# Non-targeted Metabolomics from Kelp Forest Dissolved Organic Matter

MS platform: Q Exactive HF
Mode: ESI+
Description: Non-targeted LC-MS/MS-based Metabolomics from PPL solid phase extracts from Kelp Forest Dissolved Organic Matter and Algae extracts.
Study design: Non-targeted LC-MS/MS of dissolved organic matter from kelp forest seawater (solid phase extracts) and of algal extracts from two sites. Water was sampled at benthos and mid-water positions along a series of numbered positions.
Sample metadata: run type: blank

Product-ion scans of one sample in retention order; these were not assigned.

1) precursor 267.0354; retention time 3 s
peakList = [(73.0474, 100), (91.0578, 84), (114.0736, 3), (211.0269, 5), (225.0419, 6), (227.0225, 11), (229.0015, 33), (240.9469, 4), (247.0129, 6), (248.9900, 5), (250.9691, 5), (251.0022, 7), (252.9832, 24), (265.0201, 20), (267.0354, 19)]

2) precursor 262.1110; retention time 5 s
peakList = [(73.0474, 46), (91.0578, 48), (173.9450, 3), (221.0850, 12), (223.1649, 4), (239.0670, 4), (239.0950, 100), (239.1236, 3)]

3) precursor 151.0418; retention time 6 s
peakList = [(67.0550, 27), (69.0454, 53), (69.0581, 37), (73.0476, 42), (75.0440, 32), (91.0583, 29), (93.0548, 48), (95.0859, 60), (100.9361, 66), (109.1015, 41), (112.1101, 26), (123.0802, 52), (151.0421, 100)]

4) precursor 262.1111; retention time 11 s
peakList = [(73.0474, 55), (91.0579, 59), (134.8465, 4), (162.1524, 3), (221.0838, 9), (239.0671, 4), (239.0950, 100), (239.1201, 7)]

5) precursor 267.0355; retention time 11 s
peakList = [(73.0474, 100), (91.0579, 83), (211.0267, 5), (225.0424, 7), (227.0220, 11), (229.0017, 36), (240.9451, 4), (247.0134, 5), (248.9901, 3), (251.0052, 8), (252.9834, 25), (265.0200, 20), (267.0352, 21)]

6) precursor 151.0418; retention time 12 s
peakList = [(75.0441, 38), (77.0236, 28), (81.0705, 46), (93.0547, 28), (95.0863, 55), (100.9360, 50), (109.1017, 24), (123.0801, 34), (151.0421, 100)]

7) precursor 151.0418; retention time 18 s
peakList = [(68.9355, 40), (68.9431, 35), (73.0468, 33), (81.9454, 37), (95.0855, 32), (100.0248, 36), (105.0696, 41), (109.0649, 40), (109.1016, 29), (113.9633, 37), (117.9664, 100), (123.0808, 33), (128.0190, 52), (133.1041, 32), (151.0392, 49)]

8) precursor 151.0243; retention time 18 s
peakList = [(61.0272, 17), (74.8861, 18), (81.9454, 40), (99.9549, 21), (100.0245, 29), (105.0697, 33), (109.0646, 42), (116.0731, 17), (116.9657, 25), (117.9660, 61), (128.0193, 42), (140.9830, 25), (151.0240, 100)]

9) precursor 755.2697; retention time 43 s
peakList = [(74.0970, 100), (227.1116, 17), (229.1097, 17)]

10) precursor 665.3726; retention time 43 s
peakList = [(74.0970, 100), (77.8865, 4), (183.1624, 14), (227.1112, 22), (229.1091, 15), (303.3258, 10), (322.9845, 4)]

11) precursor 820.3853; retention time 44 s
peakList = [(74.0971, 100), (146.1143, 4), (183.1631, 6), (224.2567, 5), (227.1122, 30), (229.1093, 33), (276.2342, 4)]

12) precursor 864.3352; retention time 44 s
peakList = [(74.0970, 100), (183.1622, 4), (185.1576, 3), (227.1114, 33), (229.1098, 25), (718.3505, 3)]

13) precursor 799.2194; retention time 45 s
peakList = [(74.0970, 100), (227.1119, 18), (229.1098, 14)]

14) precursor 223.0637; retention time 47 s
peakList = [(57.0707, 8), (73.0475, 16), (91.0581, 11), (97.8695, 6), (174.9545, 12), (178.9489, 10), (180.2316, 8), (192.9642, 100), (204.9643, 10), (207.0324, 9), (208.9595, 32), (209.0121, 14), (219.9391, 11), (219.9605, 17), (223.0624, 37)]

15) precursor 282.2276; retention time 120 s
peakList = [(56.8635, 5), (65.2678, 4), (69.6260, 4), (73.4740, 4), (74.0970, 100), (94.4377, 4), (123.3232, 4), (186.3405, 4), (218.7413, 12)]

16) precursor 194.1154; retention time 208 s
peakList = [(52.0496, 3), (58.0658, 23), (82.9339, 5), (135.0442, 64), (141.9705, 11), (147.9577, 4), (170.9734, 7), (170.9977, 5), (194.1172, 100)]

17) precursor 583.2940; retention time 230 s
peakList = [(76.9716, 6), (217.2531, 38), (303.3391, 8), (313.8226, 6), (525.2899, 40), (577.9984, 6), (583.2929, 100)]

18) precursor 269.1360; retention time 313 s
peakList = [(74.8883, 5), (197.1146, 11), (269.1356, 100)]

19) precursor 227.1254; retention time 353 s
peakList = [(66.9029, 6), (86.0969, 10), (90.9770, 19), (109.1012, 8), (160.9994, 6), (210.2495, 5), (224.2807, 11), (227.1250, 100)]

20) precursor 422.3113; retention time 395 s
peakList = [(50.1154, 5), (57.0704, 11), (74.0971, 100), (121.4655, 6), (160.4178, 7), (212.6695, 7), (224.2934, 11), (226.7344, 6)]

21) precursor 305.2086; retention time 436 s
peakList = [(64.8936, 6), (82.9878, 7), (177.1755, 6), (305.2089, 100)]

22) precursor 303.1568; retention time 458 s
peakList = [(104.4493, 5), (164.6024, 5), (208.8824, 13), (226.8929, 19), (228.5717, 5), (303.1565, 100)]

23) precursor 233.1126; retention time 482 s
peakList = [(57.0706, 13), (62.9825, 10), (85.0652, 12), (105.0703, 15), (131.0853, 7), (145.1010, 9), (149.0953, 6), (152.0246, 6), (167.8096, 6), (173.0960, 7), (212.9526, 7), (215.0867, 6), (215.1432, 18), (218.2402, 17), (218.2666, 14), (233.1135, 100)]

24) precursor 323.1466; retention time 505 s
peakList = [(89.9070, 4), (202.9344, 4), (217.9668, 11), (217.9925, 12), (233.1546, 7), (253.0989, 4), (303.3323, 6), (323.1469, 100)]

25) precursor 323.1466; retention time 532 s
peakList = [(126.0914, 7), (164.9268, 7), (220.2659, 13), (306.2430, 11), (323.1464, 100)]

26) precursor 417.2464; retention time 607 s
peakList = [(57.0706, 11), (74.0970, 100), (75.1003, 19)]

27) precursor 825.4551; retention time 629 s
peakList = [(83.0109, 5), (111.0420, 11), (112.0497, 2), (127.0368, 10), (139.0730, 2), (141.0524, 3), (142.0601, 2), (155.0680, 10), (156.0756, 3), (171.0628, 9), (183.0996, 2), (185.0786, 2), (186.0866, 2), (188.0657, 2), (199.0942, 13), (215.0890, 5), (227.1252, 2), (243.1201, 4), (259.1153, 2), (271.1522, 5), (287.1468, 8), (303.1411, 3), (315.1786, 1), (331.1719, 2), (347.1689, 2), (375.1993, 7), (391.1948, 4), (825.4545, 100)]

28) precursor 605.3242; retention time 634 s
peakList = [(74.0968, 4), (83.0108, 12), (90.9770, 2), (111.0422, 3), (112.0496, 3), (127.0368, 8), (129.9868, 2), (155.0678, 4), (171.0629, 4), (177.1275, 2), (216.8715, 10), (288.8184, 1), (303.3219, 2), (337.1561, 2), (367.1670, 2), (409.1996, 3), (413.1870, 6), (428.2099, 6), (485.2279, 3), (500.2541, 4), (501.2617, 3), (592.9060, 2), (605.3235, 100)]

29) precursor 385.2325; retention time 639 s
peakList = [(62.9824, 100), (385.2307, 27)]

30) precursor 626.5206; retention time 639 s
peakList = [(57.0706, 7), (74.0971, 100), (109.0349, 5), (109.0530, 5), (193.8825, 5), (255.2317, 11), (446.7900, 6)]

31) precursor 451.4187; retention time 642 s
peakList = [(57.0706, 8), (74.0970, 100), (75.1003, 18), (217.9795, 8)]

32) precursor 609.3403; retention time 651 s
peakList = [(71.1013, 2), (74.0971, 13), (119.9698, 3), (226.8023, 3), (295.6937, 2), (303.3192, 4), (609.3378, 100)]

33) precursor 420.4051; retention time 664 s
peakList = [(57.0706, 13), (71.0861, 5), (74.0970, 100), (149.0240, 5), (272.7628, 3), (303.3174, 4)]

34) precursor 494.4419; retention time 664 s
peakList = [(57.0707, 10), (74.0971, 100), (303.3239, 4)]

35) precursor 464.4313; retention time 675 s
peakList = [(57.0707, 10), (74.0971, 100), (303.3241, 5)]

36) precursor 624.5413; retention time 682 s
peakList = [(57.0706, 10), (74.0971, 100), (185.1538, 15)]

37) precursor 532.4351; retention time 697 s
peakList = [(55.9331, 5), (57.0706, 12), (74.0971, 100), (89.0606, 6), (195.0991, 71), (360.3243, 6)]

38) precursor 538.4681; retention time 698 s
peakList = [(57.0706, 11), (74.0970, 100), (104.1193, 5), (137.1086, 5), (166.9012, 5), (318.3294, 5), (483.5338, 5)]

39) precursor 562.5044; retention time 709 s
peakList = [(57.0706, 13), (74.0970, 100), (211.1475, 7), (303.3322, 11)]

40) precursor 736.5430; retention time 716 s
peakList = [(57.0706, 12), (74.0970, 100), (303.3142, 6), (303.3480, 6), (355.0080, 4), (365.8720, 4), (383.1389, 4), (462.8908, 4), (476.6701, 4), (495.2645, 11), (551.3272, 5), (649.7916, 4)]

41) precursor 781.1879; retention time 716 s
peakList = [(73.0474, 3), (74.0971, 7), (90.9770, 2), (91.0578, 3), (129.9878, 11), (155.8918, 3), (216.7938, 20), (265.9635, 8), (303.3426, 4), (729.5592, 3), (781.1877, 100)]

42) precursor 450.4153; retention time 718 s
peakList = [(57.0706, 7), (74.0970, 100), (129.9883, 7), (303.3173, 14), (354.9151, 6)]

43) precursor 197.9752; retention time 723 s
peakList = [(62.9824, 100), (67.0314, 4), (69.0707, 6), (85.9985, 17), (90.9774, 9), (129.9879, 75), (142.1594, 40)]

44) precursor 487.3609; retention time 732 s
peakList = [(62.0209, 5), (62.9361, 5), (64.9777, 4), (74.0970, 13), (129.9881, 4), (221.2253, 11), (223.0707, 5), (398.3683, 4), (432.2007, 4), (487.3632, 100)]

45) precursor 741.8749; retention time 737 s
peakList = [(62.9822, 13), (74.0970, 12), (83.9696, 6), (90.9772, 65), (129.9876, 100), (152.1288, 7), (158.9645, 42), (197.9747, 25), (216.7545, 53), (226.9513, 65), (265.9621, 93), (303.3223, 15), (411.0225, 6), (443.4498, 7)]

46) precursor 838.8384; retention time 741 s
peakList = [(74.0969, 13), (90.9772, 44), (158.9641, 53), (226.9518, 100), (291.2896, 5), (362.9258, 16), (391.3442, 5), (430.9160, 7), (685.4008, 6)]

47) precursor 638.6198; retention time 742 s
peakList = [(57.0706, 11), (74.0970, 49), (103.9421, 6), (210.1853, 100), (216.7941, 47), (227.2112, 25), (256.2651, 7), (276.2575, 7), (303.3210, 12), (432.0972, 7), (476.3675, 6), (588.3561, 6)]

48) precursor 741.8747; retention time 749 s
peakList = [(62.9824, 18), (74.0971, 9), (90.9771, 75), (129.9877, 100), (158.9640, 56), (197.9740, 27), (198.9567, 5), (226.9516, 83), (254.2040, 6), (265.9624, 96), (430.1101, 5), (434.1294, 5), (460.5650, 6), (508.0562, 5), (634.2466, 6), (738.0953, 5)]

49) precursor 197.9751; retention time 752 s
peakList = [(57.0708, 5), (62.9825, 100), (85.9980, 12), (90.9770, 10), (103.8491, 3), (116.0828, 4), (129.9879, 70), (142.1593, 32), (189.1142, 4)]

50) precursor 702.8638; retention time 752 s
peakList = [(74.0967, 5), (90.9771, 64), (158.9641, 58), (216.9916, 16), (226.9515, 100), (362.9271, 4)]

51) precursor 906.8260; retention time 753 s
peakList = [(74.0970, 6), (90.9772, 41), (91.9857, 5), (158.9642, 61), (177.9324, 6), (181.8542, 5), (226.9515, 100), (294.9372, 6), (303.3391, 14), (362.9255, 18), (430.9118, 9), (518.5853, 5)]
